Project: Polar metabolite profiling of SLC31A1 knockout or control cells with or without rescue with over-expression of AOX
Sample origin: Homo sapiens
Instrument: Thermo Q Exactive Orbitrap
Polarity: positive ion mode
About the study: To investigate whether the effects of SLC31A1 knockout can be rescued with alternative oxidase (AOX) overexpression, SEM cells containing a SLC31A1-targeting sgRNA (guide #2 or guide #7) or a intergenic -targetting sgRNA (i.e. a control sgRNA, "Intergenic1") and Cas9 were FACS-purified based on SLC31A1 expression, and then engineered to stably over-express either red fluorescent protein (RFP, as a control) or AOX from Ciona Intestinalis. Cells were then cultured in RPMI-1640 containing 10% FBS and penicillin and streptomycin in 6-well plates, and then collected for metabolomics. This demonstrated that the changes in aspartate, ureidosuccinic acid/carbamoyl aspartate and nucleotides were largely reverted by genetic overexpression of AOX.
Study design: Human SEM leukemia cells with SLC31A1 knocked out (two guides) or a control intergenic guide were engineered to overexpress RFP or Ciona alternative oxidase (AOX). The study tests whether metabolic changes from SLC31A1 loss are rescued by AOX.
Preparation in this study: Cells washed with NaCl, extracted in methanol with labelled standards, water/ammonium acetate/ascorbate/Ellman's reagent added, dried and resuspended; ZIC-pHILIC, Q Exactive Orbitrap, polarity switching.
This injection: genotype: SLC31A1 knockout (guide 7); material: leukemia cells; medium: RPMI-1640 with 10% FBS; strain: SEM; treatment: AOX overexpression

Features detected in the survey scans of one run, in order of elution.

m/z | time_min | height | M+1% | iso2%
125.023 | 10.02 | 4.5e4 | - | -
320.098 | 10.02 | 4.3e4 | - | -
423.124 | 10.04 | 1.2e5 | - | -
229.082 | 10.04 | 9.1e4 | - | -
487.140 | 10.04 | 5.9e4 | - | -
446.103 | 10.04 | 5.6e4 | - | -
324.092 | 10.07 | 3.3e5 | - | -
318.081 | 10.07 | 7.9e4 | - | -
381.041 | 10.07 | 7.4e4 | - | -
243.050 | 10.07 | 6.7e4 | - | -
259.056 | 10.07 | 6.4e4 | - | -
439.019 | 10.07 | 6.1e4 | - | -
315.070 | 10.07 | 5.4e4 | - | -
72.081 | 10.07 | 5.4e4 | - | -
388.144 | 10.07 | 4.7e4 | - | -
461.014 | 10.07 | 4.6e4 | - | -
764.108 | 10.07 | 4.5e4 | - | -
231.011 | 10.09 | 2.6e5 | - | -
277.066 | 10.09 | 2.4e5 | - | -
226.056 | 10.09 | 1.1e5 | - | -
301.066 | 10.09 | 1.0e5 | - | -
244.045 | 10.09 | 8.3e4 | - | -
206.066 | 10.09 | 8.1e4 | - | -
386.118 | 10.09 | 7.9e4 | - | -
595.112 | 10.09 | 7.3e4 | - | -
232.101 | 10.09 | 7.0e4 | - | -
379.133 | 10.09 | 6.9e4 | - | -
344.058 | 10.09 | 6.8e4 | - | -
349.134 | 10.09 | 6.5e4 | - | -
374.107 | 10.09 | 5.4e4 | - | -
169.061 | 10.09 | 4.5e4 | - | -
143.082 | 10.09 | 4.4e4 | - | -
217.082 | 10.09 | 4.3e4 | - | -
287.039 | 10.09 | 4.3e4 | - | -
241.031 | 10.09 | 3.7e4 | - | -
422.140 | 10.12 | 9.4e4 | - | -
425.092 | 10.12 | 6.9e4 | - | -
187.071 | 10.12 | 6.6e4 | - | -
260.040 | 10.12 | 6.5e4 | - | -
473.132 | 10.12 | 5.5e4 | - | -
141.066 | 10.12 | 5.1e4 | - | -
395.128 | 10.12 | 4.5e4 | - | -
315.080 | 10.12 | 4.3e4 | - | -
194.085 | 10.12 | 4.1e4 | - | -
452.321 | 10.12 | 3.5e4 | - | -
112.039 | 10.14 | 1.5e5 | - | -
246.061 | 10.14 | 1.3e5 | - | -
204.050 | 10.14 | 1.2e5 | - | -
270.059 | 10.14 | 7.1e4 | - | -
375.042 | 10.14 | 6.7e4 | - | -
290.050 | 10.14 | 5.8e4 | - | -
277.139 | 10.14 | 5.8e4 | - | -
481.099 | 10.14 | 5.4e4 | - | -
154.098 | 10.14 | 5.3e4 | - | -
151.050 | 10.14 | 5.2e4 | - | -
138.091 | 10.14 | 5.1e4 | - | -
234.061 | 10.14 | 4.8e4 | - | -
445.137 | 10.14 | 4.4e4 | - | -
349.053 | 10.17 | 3.3e5 | - | -
137.046 | 10.17 | 2.3e5 | - | -
363.053 | 10.17 | 1.5e5 | - | -
170.045 | 10.17 | 4.8e4 | - | -
209.045 | 10.17 | 4.6e4 | - | -
211.071 | 10.17 | 4.3e4 | - | -
75.055 | 10.17 | 3.7e4 | - | -
248.124 | 10.19 | 2.3e5 | - | -
88.112 | 10.19 | 2.0e5 | - | -
264.071 | 10.19 | 1.9e5 | - | -
521.113 | 10.19 | 3.8e4 | - | -
195.088 | 10.19 | 3.4e4 | - | -
155.045 | 10.22 | 1.3e5 | - | -
390.063 | 10.22 | 1.1e5 | - | -
560.133 | 10.22 | 7.4e4 | - | -
250.056 | 10.22 | 7.2e4 | - | -
262.103 | 10.22 | 7.2e4 | - | -
363.066 | 10.22 | 5.4e4 | - | -
300.038 | 10.22 | 4.8e4 | - | -
290.098 | 10.22 | 4.7e4 | - | -
172.061 | 10.22 | 4.1e4 | - | -
314.134 | 10.22 | 4.1e4 | - | -
229.199 | 10.22 | 3.9e4 | - | -
350.071 | 10.25 | 3.1e5 | 17 | -
221.077 | 10.25 | 1.4e5 | - | -
401.070 | 10.25 | 1.4e5 | - | -
332.060 | 10.25 | 1.3e5 | - | -
404.128 | 10.25 | 1.1e5 | - | -
335.097 | 10.25 | 9.1e4 | - | -
201.051 | 10.25 | 8.3e4 | - | -
447.074 | 10.25 | 7.5e4 | - | -
209.003 | 10.25 | 7.2e4 | - | -
529.082 | 10.25 | 7.1e4 | - | -
139.018 | 10.25 | 5.1e4 | - | -
402.112 | 10.25 | 5.0e4 | - | -
421.096 | 10.25 | 4.5e4 | - | -
203.067 | 10.25 | 4.3e4 | - | -
427.126 | 10.25 | 3.8e4 | - | -
433.094 | 10.27 | 1.9e5 | - | -
368.081 | 10.27 | 1.6e5 | - | -
236.077 | 10.27 | 1.2e5 | - | -
284.098 | 10.27 | 5.7e4 | - | -
207.061 | 10.27 | 5.5e4 | - | -
391.086 | 10.30 | 3.6e5 | 16 | -
314.108 | 10.30 | 2.2e5 | - | -
353.107 | 10.30 | 1.0e5 | - | -
402.124 | 10.30 | 3.9e4 | - | -
482.113 | 10.32 | 8.0e4 | - | -
267.091 | 10.32 | 3.4e4 | - | -
324.058 | 10.35 | 1.8e5 | - | -
340.122 | 10.35 | 3.6e4 | - | -
243.026 | 10.37 | 1.5e5 | - | -
172.024 | 10.37 | 1.1e5 | - | -
868.131 | 10.37 | 7.4e4 | - | -
409.111 | 10.37 | 6.0e4 | - | -
304.102 | 10.37 | 4.6e4 | - | -
392.129 | 10.37 | 4.1e4 | - | -
584.080 | 10.37 | 3.8e4 | - | -
390.102 | 10.40 | 1.2e5 | - | -
248.087 | 10.40 | 7.5e4 | - | -
357.055 | 10.40 | 7.1e4 | - | -
327.070 | 10.40 | 5.9e4 | - | -
461.358 | 10.40 | 5.2e4 | - | -
241.046 | 10.40 | 4.3e4 | - | -
439.118 | 10.40 | 4.2e4 | - | -
507.101 | 10.40 | 3.5e4 | - | -
348.074 | 10.42 | 2.2e5 | - | -
442.118 | 10.42 | 1.6e5 | - | -
463.071 | 10.42 | 1.6e5 | - | -
314.074 | 10.42 | 1.4e5 | - | -
386.094 | 10.42 | 1.3e5 | - | -
484.129 | 10.42 | 1.1e5 | - | -
283.019 | 10.42 | 7.7e4 | - | -
294.129 | 10.42 | 5.1e4 | - | -
290.146 | 10.42 | 4.8e4 | - | -
362.118 | 10.42 | 4.7e4 | - | -
485.053 | 10.42 | 4.0e4 | - | -
455.121 | 10.42 | 3.6e4 | - | -
405.112 | 10.45 | 1.3e5 | - | -
489.084 | 10.45 | 8.9e4 | - | -
385.027 | 10.45 | 8.0e4 | - | -
474.098 | 10.45 | 5.2e4 | - | -
319.076 | 10.47 | 3.1e5 | - | -
273.072 | 10.47 | 1.4e5 | - | -
430.107 | 10.47 | 1.0e5 | - | -
618.147 | 10.47 | 7.7e4 | - | -
431.092 | 10.47 | 7.3e4 | - | -
387.102 | 10.47 | 6.2e4 | - | -
280.102 | 10.47 | 4.6e4 | - | -
203.066 | 10.47 | 4.5e4 | - | -
170.118 | 10.47 | 3.6e4 | - | -
490.141 | 10.47 | 3.6e4 | - | -
265.103 | 10.50 | 3.5e5 | - | -
266.087 | 10.50 | 3.2e5 | - | -
223.075 | 10.50 | 2.2e5 | - | -
408.112 | 10.50 | 2.2e5 | - | -
431.078 | 10.50 | 1.6e5 | - | -
345.042 | 10.50 | 1.6e5 | - | -
363.032 | 10.50 | 8.3e4 | - | -
540.156 | 10.50 | 6.5e4 | - | -
478.061 | 10.50 | 6.1e4 | - | -
370.037 | 10.50 | 5.0e4 | - | -
150.055 | 10.50 | 3.7e4 | - | -
417.064 | 10.50 | 3.5e4 | - | -
339.102 | 10.52 | 3.5e5 | - | -
227.055 | 10.52 | 2.5e5 | - | -
466.130 | 10.52 | 1.3e5 | 41 | -
370.133 | 10.52 | 1.2e5 | - | -
415.084 | 10.52 | 1.1e5 | - | -
389.129 | 10.52 | 8.4e4 | - | -
354.102 | 10.52 | 7.6e4 | - | -
385.086 | 10.52 | 6.8e4 | - | -
453.086 | 10.52 | 4.9e4 | - | -
447.135 | 10.52 | 4.3e4 | - | -
384.112 | 10.52 | 4.2e4 | - | -
141.139 | 10.52 | 4.1e4 | - | -
347.058 | 10.55 | 3.6e5 | - | -
289.055 | 10.55 | 1.8e5 | - | -
476.114 | 10.55 | 1.7e5 | 27 | -
184.049 | 10.55 | 1.5e5 | - | -
285.071 | 10.55 | 1.4e5 | - | -
360.054 | 10.55 | 1.4e5 | - | -
424.108 | 10.55 | 1.3e5 | - | -
271.045 | 10.55 | 1.1e5 | - | -
421.108 | 10.55 | 8.6e4 | - | -
326.047 | 10.55 | 7.2e4 | - | -
388.029 | 10.55 | 4.7e4 | - | -
376.084 | 10.55 | 3.9e4 | - | -
261.072 | 10.57 | 3.7e5 | - | -
274.056 | 10.57 | 1.9e5 | - | -
182.045 | 10.57 | 1.7e5 | - | -
373.075 | 10.57 | 1.1e5 | - | -
171.005 | 10.57 | 1.1e5 | - | -
196.061 | 10.57 | 1.1e5 | - | -
465.145 | 10.57 | 9.6e4 | - | -
440.102 | 10.57 | 9.0e4 | - | -
517.130 | 10.57 | 7.6e4 | - | -
523.129 | 10.57 | 7.3e4 | - | -
348.091 | 10.57 | 7.3e4 | - | -
228.050 | 10.57 | 6.8e4 | - | -
139.039 | 10.57 | 6.5e4 | - | -
243.061 | 10.57 | 6.3e4 | - | -
211.024 | 10.57 | 5.8e4 | - | -
403.097 | 10.57 | 5.1e4 | - | -
173.044 | 10.57 | 4.6e4 | - | -
240.050 | 10.57 | 4.5e4 | - | -
276.071 | 10.60 | 3.3e5 | - | -
200.056 | 10.60 | 2.6e5 | - | -
426.123 | 10.60 | 2.3e5 | 17 | -
307.077 | 10.60 | 2.3e5 | - | -
319.063 | 10.60 | 1.9e5 | - | -
447.018 | 10.60 | 1.8e5 | - | -
259.045 | 10.60 | 1.7e5 | - | -
167.034 | 10.60 | 1.6e5 | - | -
312.092 | 10.60 | 1.6e5 | - | -
279.071 | 10.60 | 1.5e5 | - | -
286.055 | 10.60 | 1.3e5 | - | -
265.055 | 10.60 | 1.1e5 | - | -
224.077 | 10.60 | 1.1e5 | - | -
378.102 | 10.60 | 1.0e5 | - | -
242.066 | 10.60 | 9.6e4 | - | -
361.075 | 10.60 | 7.7e4 | - | -
300.092 | 10.60 | 7.4e4 | - | -
209.077 | 10.60 | 7.3e4 | - | -
183.029 | 10.60 | 6.0e4 | - | -
168.011 | 10.60 | 5.9e4 | - | -
295.084 | 10.60 | 5.4e4 | - | -
316.065 | 10.60 | 5.1e4 | - | -
171.029 | 10.60 | 5.0e4 | - | -
598.141 | 10.60 | 4.8e4 | - | -
189.039 | 10.60 | 4.5e4 | - | -
247.045 | 10.60 | 4.4e4 | - | -
323.060 | 10.60 | 4.4e4 | - | -
360.092 | 10.60 | 4.3e4 | - | -
188.055 | 10.60 | 4.1e4 | - | -
229.045 | 10.60 | 3.8e4 | - | -
261.061 | 10.62 | 1.9e5 | - | -
305.049 | 10.62 | 1.7e5 | - | -
301.054 | 10.62 | 1.1e5 | - | -
282.082 | 10.62 | 1.1e5 | - | -
334.076 | 10.62 | 1.1e5 | - | -
245.066 | 10.62 | 1.0e5 | - | -
383.117 | 10.62 | 9.3e4 | - | -
205.082 | 10.62 | 7.9e4 | - | -
486.125 | 10.62 | 6.8e4 | - | -
287.039 | 10.62 | 5.9e4 | - | -
278.050 | 10.62 | 5.5e4 | - | -
170.045 | 10.62 | 5.5e4 | - | -
398.128 | 10.62 | 5.4e4 | - | -
303.070 | 10.62 | 5.3e4 | - | -
290.087 | 10.62 | 5.3e4 | - | -
496.111 | 10.62 | 5.1e4 | - | -
195.029 | 10.62 | 5.1e4 | - | -
468.133 | 10.62 | 5.0e4 | - | -
446.021 | 10.62 | 4.9e4 | - | -
299.037 | 10.62 | 4.7e4 | - | -
468.115 | 10.62 | 4.6e4 | - | -
234.061 | 10.62 | 4.6e4 | - | -
343.065 | 10.62 | 4.2e4 | - | -
152.071 | 10.62 | 4.1e4 | - | -
275.040 | 10.65 | 3.0e5 | - | -
411.112 | 10.65 | 3.0e5 | - | -
219.050 | 10.65 | 2.6e5 | - | -
441.065 | 10.65 | 1.3e5 | - | -
277.055 | 10.65 | 1.2e5 | - | -
389.080 | 10.65 | 1.1e5 | - | -
195.077 | 10.65 | 1.1e5 | - | -
213.040 | 10.65 | 1.1e5 | - | -
246.985 | 10.65 | 1.0e5 | - | -
458.022 | 10.65 | 9.6e4 | - | -
476.033 | 10.65 | 8.2e4 | - | -
225.039 | 10.65 | 8.1e4 | - | -
292.066 | 10.65 | 6.6e4 | - | -
309.092 | 10.65 | 6.2e4 | - | -
377.070 | 10.65 | 6.2e4 | - | -
327.070 | 10.65 | 5.9e4 | - | -
298.055 | 10.65 | 5.1e4 | - | -
194.085 | 10.65 | 4.7e4 | - | -
351.009 | 10.65 | 4.7e4 | - | -
241.033 | 10.65 | 4.1e4 | - | -
448.119 | 10.67 | 3.7e5 | 18 | -
387.064 | 10.67 | 3.3e5 | 18 | -
175.071 | 10.67 | 2.8e5 | - | -
313.066 | 10.67 | 2.1e5 | - | -
349.087 | 10.67 | 2.1e5 | - | -
259.056 | 10.67 | 8.1e4 | - | -
313.029 | 10.67 | 7.8e4 | - | -
428.073 | 10.67 | 7.4e4 | - | -
291.047 | 10.67 | 5.9e4 | - | -
137.023 | 10.67 | 5.6e4 | - | -
480.133 | 10.67 | 5.0e4 | - | -
304.084 | 10.67 | 4.2e4 | - | -
335.058 | 10.70 | 3.9e5 | - | -
330.102 | 10.70 | 3.9e5 | - | -
141.018 | 10.70 | 2.6e5 | - | -
258.061 | 10.70 | 2.5e5 | - | -
331.076 | 10.70 | 2.1e5 | - | -
128.034 | 10.70 | 2.0e5 | - | -
201.040 | 10.70 | 1.1e5 | - | -
438.135 | 10.70 | 1.0e5 | - | -
357.081 | 10.70 | 9.4e4 | - | -
185.044 | 10.70 | 8.0e4 | - | -
346.123 | 10.70 | 6.2e4 | - | -
388.086 | 10.70 | 5.7e4 | - | -
403.037 | 10.70 | 5.5e4 | - | -
351.074 | 10.70 | 4.2e4 | - | -
295.065 | 10.73 | 2.5e5 | - | -
351.031 | 10.73 | 5.1e4 | - | -
529.972 | 10.75 | 2.0e5 | - | -
589.043 | 10.75 | 1.5e5 | - | -
529.987 | 10.75 | 1.2e5 | - | -
567.060 | 10.75 | 8.4e4 | - | -
589.008 | 10.75 | 6.4e4 | - | -
464.101 | 10.75 | 6.1e4 | - | -
180.050 | 10.75 | 5.3e4 | - | -
184.082 | 10.75 | 5.2e4 | - | -
421.334 | 10.75 | 4.9e4 | - | -
570.997 | 10.78 | 2.1e5 | 28 | -
365.105 | 10.78 | 1.4e5 | - | -
317.060 | 10.78 | 1.3e5 | - | -
737.991 | 10.78 | 1.3e5 | 32 | -
231.050 | 10.78 | 9.9e4 | - | -
215.066 | 10.78 | 8.9e4 | - | -
345.081 | 10.78 | 8.7e4 | - | -
391.043 | 10.78 | 5.7e4 | - | -
355.065 | 10.78 | 4.9e4 | - | -
84.064 | 10.78 | 4.0e4 | - | -
381.082 | 10.80 | 1.6e5 | - | -
155.034 | 10.80 | 9.7e4 | - | -
912.002 | 10.80 | 6.2e4 | - | -
321.081 | 10.80 | 4.8e4 | - | -
459.088 | 10.80 | 4.3e4 | - | -
426.990 | 10.83 | 3.9e5 | 11 | -
97.028 | 10.83 | 1.8e5 | - | -
480.098 | 10.83 | 1.1e5 | - | -
97.027 | 10.83 | 8.7e4 | - | -
809.006 | 10.83 | 8.4e4 | - | -
769.077 | 10.83 | 6.9e4 | - | -
530.973 | 10.83 | 6.4e4 | - | -
442.964 | 10.83 | 4.7e4 | - | -
331.065 | 10.83 | 4.5e4 | - | -
448.972 | 10.83 | 4.4e4 | - | -
266.106 | 10.83 | 4.0e4 | - | -
310.124 | 10.83 | 3.9e4 | - | -
258.110 | 10.85 | 2.7e5 | - | -
363.092 | 10.85 | 2.1e5 | - | -
201.087 | 10.85 | 1.5e5 | - | -
155.082 | 10.85 | 1.3e5 | - | -
216.087 | 10.85 | 9.9e4 | - | -
176.038 | 10.85 | 6.7e4 | - | -
407.128 | 10.85 | 6.7e4 | - | -
399.103 | 10.85 | 6.3e4 | - | -
202.071 | 10.85 | 6.3e4 | - | -
143.082 | 10.85 | 5.7e4 | - | -
195.088 | 10.85 | 4.0e4 | - | -
168.066 | 10.85 | 3.5e4 | - | -
335.072 | 10.88 | 2.3e5 | - | -
485.053 | 10.88 | 7.1e4 | - | -
387.033 | 10.88 | 5.3e4 | - | -
463.071 | 10.90 | 2.7e5 | 17 | -
280.066 | 10.90 | 1.9e5 | - | -
363.067 | 10.90 | 1.4e5 | - | -
164.056 | 10.93 | 1.6e5 | - | -
152.057 | 10.93 | 1.4e5 | - | -
463.107 | 10.93 | 1.1e5 | - | -
177.051 | 10.93 | 1.1e5 | - | -
134.045 | 10.93 | 7.8e4 | - | -
382.107 | 10.93 | 5.3e4 | - | -
362.082 | 10.93 | 5.0e4 | - | -
538.084 | 10.93 | 4.3e4 | - | -
302.049 | 10.93 | 4.0e4 | - | -
247.056 | 10.95 | 2.7e5 | - | -
359.069 | 10.95 | 2.0e5 | - | -
334.087 | 10.95 | 1.2e5 | - | -
175.090 | 10.95 | 3.9e4 | - | -
444.379 | 10.95 | 3.0e4 | - | -
333.043 | 10.98 | 1.1e5 | - | -
343.039 | 10.98 | 6.3e4 | - | -
321.057 | 10.98 | 5.8e4 | - | -
386.047 | 10.98 | 5.2e4 | - | -
277.066 | 10.98 | 3.9e4 | - | -
453.086 | 10.98 | 3.4e4 | - | -
181.009 | 11.00 | 1.4e5 | - | -
381.102 | 11.00 | 8.5e4 | - | -
319.113 | 11.00 | 5.9e4 | - | -
139.039 | 11.00 | 3.6e4 | - | -
158.081 | 11.00 | 3.3e4 | - | -
524.124 | 11.03 | 1.9e5 | 24 | -
475.068 | 11.03 | 1.8e5 | - | -
252.993 | 11.03 | 1.3e5 | - | -
375.113 | 11.03 | 1.2e5 | - | -
229.046 | 11.03 | 1.1e5 | - | -
467.114 | 11.03 | 9.6e4 | - | -
403.084 | 11.03 | 8.0e4 | - | -
160.076 | 11.03 | 6.8e4 | - | -
498.145 | 11.03 | 6.5e4 | - | -
495.110 | 11.03 | 6.5e4 | - | -
375.052 | 11.03 | 5.6e4 | - | -
394.095 | 11.03 | 5.4e4 | - | -
489.085 | 11.03 | 4.0e4 | - | -
372.091 | 11.03 | 3.7e4 | - | -
491.044 | 11.03 | 3.6e4 | - | -
